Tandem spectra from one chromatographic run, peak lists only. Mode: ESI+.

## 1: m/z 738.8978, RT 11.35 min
117.0972:58 157.1336:49 373.2578:57 375.2611:62 389.2793:100 402.2807:82 409.2874:89 431.3089:74 433.3075:65 438.3080:62 460.3246:55 460.8231:58 467.3403:57 518.3697:72 525.3776:52 547.3936:53 621.4572:52 679.4954:64 735.5300:54 736.5374:68 736.7751:82 737.2881:76

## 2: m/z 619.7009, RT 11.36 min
107.9735:17 117.0970:16 193.0300:20 210.9676:16 273.1177:18 273.2031:16 312.9877:17 353.3199:17 380.2373:18 410.8059:19 420.9575:16 438.3422:17 456.0066:18 457.1450:16 477.3324:20 482.3448:25 509.3731:17 549.8976:19 592.3454:16 600.4338:16 614.2153:30 619.7020:100

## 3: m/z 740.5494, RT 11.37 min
233.1901:2 373.2558:1 375.2568:2 431.3058:3 447.3165:2 467.3358:2 489.3448:1 489.8508:1 496.3558:1 496.8499:2 518.3707:1 518.8762:1 549.3884:1 554.3987:2 563.4096:1 576.4122:1 621.4532:1 665.4814:1 679.4942:3 721.5446:1 737.5328:1 740.5486:100

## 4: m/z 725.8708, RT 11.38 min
342.2353:2 351.2448:3 389.2737:3 409.2931:4 437.2996:3 447.3164:6 448.3194:2 459.3311:2 467.3405:4 496.8647:2 505.3603:2 563.4023:2 583.9237:4 679.5000:2 706.1872:12 706.5200:13 706.8585:10 707.1879:6 721.6066:2 722.1917:2 722.5379:2 725.8718:100

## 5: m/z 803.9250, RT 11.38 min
158.9719:4 219.1472:4 267.1928:4 439.3040:4 449.3038:5 460.3244:4 467.3290:6 496.8638:7 518.3668:4 525.3730:4 579.3901:4 613.4273:4 706.5316:4 740.2144:6 740.5662:5 740.8635:4 754.8885:11 755.2239:18 755.5496:12 755.8943:12 756.2253:5 803.9253:100

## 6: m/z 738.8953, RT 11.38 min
373.2576:50 402.2799:69 409.2859:49 430.2954:51 433.3023:49 438.3126:56 438.8103:56 460.3228:64 467.3332:46 467.8454:45 489.3472:62 489.8608:48 496.3604:58 518.3754:65 518.8734:54 525.8867:51 621.4504:69 735.5372:50 735.8807:45 736.5198:70 736.7907:100 737.0351:90

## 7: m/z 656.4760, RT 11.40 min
322.2163:14 374.7556:13 381.2568:15 383.2625:16 417.2835:13 446.3057:18 446.8020:19 460.6705:13 468.8398:30 473.3656:15 474.0060:13 497.9640:14 519.3569:17 533.3658:23 540.3830:16 548.3916:14 584.4214:19 598.4323:19 628.4659:15 642.6241:14 654.6287:14 656.4730:100

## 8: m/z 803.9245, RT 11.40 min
157.1350:5 438.3074:4 438.8102:6 463.3042:4 468.3321:4 497.3475:5 497.8412:4 555.3807:5 563.4087:4 563.4250:4 679.5125:4 706.1945:4 706.5312:5 707.5074:4 725.5406:4 725.9166:3 754.8950:16 755.2201:12 755.5539:15 755.8879:7 798.5325:3 803.9288:100

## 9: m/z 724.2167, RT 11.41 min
117.0974:78 331.2269:41 351.2424:56 351.7496:47 380.2704:43 389.2711:41 409.2886:80 438.3106:90 447.3192:41 467.3300:44 467.8346:35 496.3586:74 505.3615:44 525.3826:41 525.8841:52 554.4088:47 563.4043:43 621.4530:37 720.8574:61 721.2117:100 721.5374:81 721.8711:57

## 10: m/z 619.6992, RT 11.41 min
90.0725:28 115.0879:35 156.1011:30 249.0790:30 271.1069:30 287.1713:33 298.9633:29 303.0609:30 437.3265:30 441.8071:32 454.3008:28 467.8539:36 479.3118:29 481.2487:28 489.3474:29 525.8755:35 555.4208:29 564.4482:31 600.5399:36 604.4730:28 613.2341:31 619.6982:100

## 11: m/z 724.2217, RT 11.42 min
157.1085:27 175.1423:32 186.1340:35 351.2452:69 371.2615:26 380.2700:58 389.2729:43 409.2895:78 409.7932:36 438.3147:78 447.3184:92 467.3392:66 467.8391:44 496.3592:48 496.8579:26 505.3666:70 525.3828:35 563.4174:32 679.5008:100 720.8651:49 721.2006:38 721.5368:27

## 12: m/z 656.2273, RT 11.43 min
115.0880:8 165.1102:8 175.1442:10 201.1347:8 208.1476:7 296.8780:8 319.1846:10 337.2228:9 359.7544:7 365.2450:8 368.1437:7 417.2992:13 421.2947:8 422.3175:9 424.3259:7 435.3056:8 444.9720:8 460.6592:8 533.8920:8 551.3819:8 652.6943:7 656.2258:100

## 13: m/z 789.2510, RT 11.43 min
115.0810:4 417.2921:5 438.3138:4 467.3307:5 475.3524:5 504.3569:5 505.3690:4 511.3646:4 525.3710:5 561.3936:4 562.4144:4 562.9235:4 725.5463:4 738.5460:4 740.2167:21 740.3395:4 740.5539:38 740.8862:22 741.2219:13 741.5534:7 741.8820:5 789.2516:100

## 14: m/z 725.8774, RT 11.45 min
175.1453:1 351.2440:2 380.2692:2 389.2745:1 409.2908:2 409.7924:2 438.3131:2 438.8136:2 447.3204:3 467.3374:3 467.8363:1 496.3598:2 497.3687:1 505.3645:3 525.3830:2 554.4045:2 563.4113:2 583.4269:1 612.4465:1 621.4541:1 679.5018:1 725.8770:100

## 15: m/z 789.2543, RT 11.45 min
157.1335:4 175.1412:4 380.7754:7 409.2906:5 447.3064:5 460.8496:4 461.2874:4 463.3075:4 475.3422:4 533.3799:5 621.4576:5 740.2187:11 740.3506:4 740.5528:22 740.8887:19 741.0631:4 741.2219:6 741.3906:4 741.5565:5 765.6965:4 767.5710:4 789.2556:100

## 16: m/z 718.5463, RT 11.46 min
117.0992:36 157.1329:39 215.1585:32 233.1893:45 291.2341:33 380.2693:91 380.7720:52 389.2728:68 390.2824:32 409.2894:67 438.3176:100 438.8191:43 447.3223:75 467.3393:89 467.8407:42 496.3607:53 496.8660:66 505.3649:67 524.3686:34 525.3873:60 525.8896:40 526.3814:33

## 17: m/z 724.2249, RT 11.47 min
175.1433:36 186.1324:31 380.2699:64 389.2742:67 409.2905:100 409.7965:41 438.3128:91 438.8132:59 447.3216:68 467.3376:73 467.8405:35 496.3583:67 496.8629:40 505.3666:41 525.3860:40 525.8810:45 563.4069:49 583.4274:32 621.4566:45 679.5066:44 721.2003:39 721.5473:37

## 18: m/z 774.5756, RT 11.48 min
117.0981:4 351.2502:3 371.2650:3 424.2958:3 467.3441:5 477.3341:3 482.3418:3 482.8480:4 489.8492:4 706.2056:3 725.5412:25 725.7909:3 725.8775:35 726.1293:3 726.2083:27 726.5487:18 726.8851:7 727.5629:3 755.2291:4 767.5532:3 772.8870:3 774.5775:100

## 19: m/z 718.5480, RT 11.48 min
175.1433:42 215.1571:35 313.2184:37 351.2434:44 380.2672:65 389.2725:62 409.2932:52 409.7899:35 437.3021:38 438.3139:84 438.8149:54 447.3193:48 467.3370:35 467.8363:100 496.3600:88 496.8621:80 505.3676:48 525.3831:47 554.9025:33 641.4646:36 679.5051:35 715.2645:38

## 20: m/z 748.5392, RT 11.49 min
373.2664:8 441.9599:6 540.3795:7 576.9177:6 699.7118:5 706.8657:8 724.8656:8 724.9084:5 725.0155:5 725.4211:6 725.5424:83 725.8101:6 725.8710:100 725.9762:6 726.1328:7 726.2095:85 726.5463:45 726.8799:24 727.2073:17 727.5372:6 728.3482:6 745.2178:9

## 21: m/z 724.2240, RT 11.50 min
186.1359:43 351.2488:43 380.2695:100 380.7717:52 389.2740:57 409.2910:100 409.7935:73 438.3154:98 438.8181:43 447.3195:91 448.3285:41 467.3382:98 467.8421:54 496.3556:91 496.8616:61 505.3631:69 506.3685:39 525.3808:65 554.4072:62 563.4130:43 621.4566:59 679.5015:57

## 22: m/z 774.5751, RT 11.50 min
209.1529:2 361.2400:4 371.2673:3 438.3200:5 453.3218:3 482.9009:3 496.3680:3 505.3712:3 652.4647:3 670.9841:3 677.4780:3 725.5383:24 725.6339:4 725.8753:32 726.1438:3 726.2092:29 726.5389:17 726.8832:8 727.2215:3 736.6614:3 755.5882:3 774.5767:100

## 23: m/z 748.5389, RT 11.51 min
157.1400:6 158.8736:5 380.2655:5 432.3124:6 437.3160:5 703.5159:5 703.7296:5 706.1948:8 714.5090:5 724.9715:6 725.5389:100 725.8773:96 726.2096:93 726.3856:6 726.5450:36 726.8781:23 726.9854:7 727.2129:12 741.0710:7 745.5369:8 745.9146:5 746.2188:5

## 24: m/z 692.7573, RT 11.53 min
219.1549:17 333.2201:15 386.2796:15 409.7852:15 455.1942:13 485.0013:14 512.3774:14 514.0528:15 584.4014:17 598.9445:15 648.8221:14 651.9453:14 655.9768:15 656.2166:18 656.4816:28 668.4287:14 688.9897:15 689.2516:17 689.5016:22 689.7557:24 690.5038:15 692.7547:100

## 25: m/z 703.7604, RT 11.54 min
89.0647:17 158.9797:19 179.1295:20 202.1264:18 263.1838:17 263.2172:16 363.2332:17 381.2888:22 389.2548:18 389.2847:20 424.2962:16 431.3054:17 441.3156:17 465.6839:16 518.8825:20 533.7322:18 645.4641:19 656.2161:19 699.6866:16 701.8549:21 702.1868:23 703.7607:100

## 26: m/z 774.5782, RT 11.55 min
375.2660:2 380.2742:2 389.2744:3 409.2986:3 424.3060:2 425.3014:2 447.3174:2 453.3163:2 454.3308:2 482.3517:2 505.3632:2 612.9741:2 651.4708:2 725.4315:2 725.5411:13 725.8766:16 726.2114:14 726.5424:6 726.8855:3 737.5505:2 772.5278:2 774.5785:100

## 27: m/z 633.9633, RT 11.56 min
90.9847:37 115.0840:30 158.9743:84 204.1122:36 267.1817:32 285.8304:37 345.2404:39 389.2780:28 395.2708:28 410.2960:33 415.8193:29 427.3053:29 431.5238:28 450.6666:34 475.3277:28 475.8328:28 482.8400:30 504.3534:28 511.8805:33 569.9153:33 613.9124:33 633.9661:100

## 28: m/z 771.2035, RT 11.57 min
117.0982:10 157.1283:9 380.2608:10 409.2891:13 431.3072:10 445.3031:7 447.3161:12 467.3347:11 482.3416:7 482.8473:10 496.3600:12 517.3660:7 563.4090:16 583.4401:8 598.4285:7 725.5422:84 725.8759:100 726.2107:75 726.5391:55 726.8833:11 727.2134:9 744.0492:7

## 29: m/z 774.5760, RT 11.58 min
99.0845:2 186.1298:2 313.2220:2 424.2999:2 453.8196:1 467.3279:2 477.3272:2 482.3354:2 491.3583:2 496.3596:2 511.3683:2 540.3845:2 540.8894:2 679.4924:2 680.4973:2 725.5351:12 725.8721:15 726.2097:15 726.5410:6 726.8760:4 727.2182:2 774.5757:100

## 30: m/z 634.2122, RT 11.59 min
90.9826:10 108.0914:5 158.9734:13 165.1096:6 184.8978:7 226.9635:6 331.1389:6 335.2250:6 381.2735:6 405.2697:8 409.7835:6 435.3178:7 478.6804:7 491.3464:6 496.3587:5 496.8658:8 525.4006:6 527.3742:7 548.3934:6 620.4396:7 621.4484:7 634.2087:100

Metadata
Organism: Mus musculus
Instrument: maXis
Method: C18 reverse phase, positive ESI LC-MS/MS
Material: feces
Time: day of treatment: d3
Treatment: GOS in drinking water
Treatment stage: Treatment
Repository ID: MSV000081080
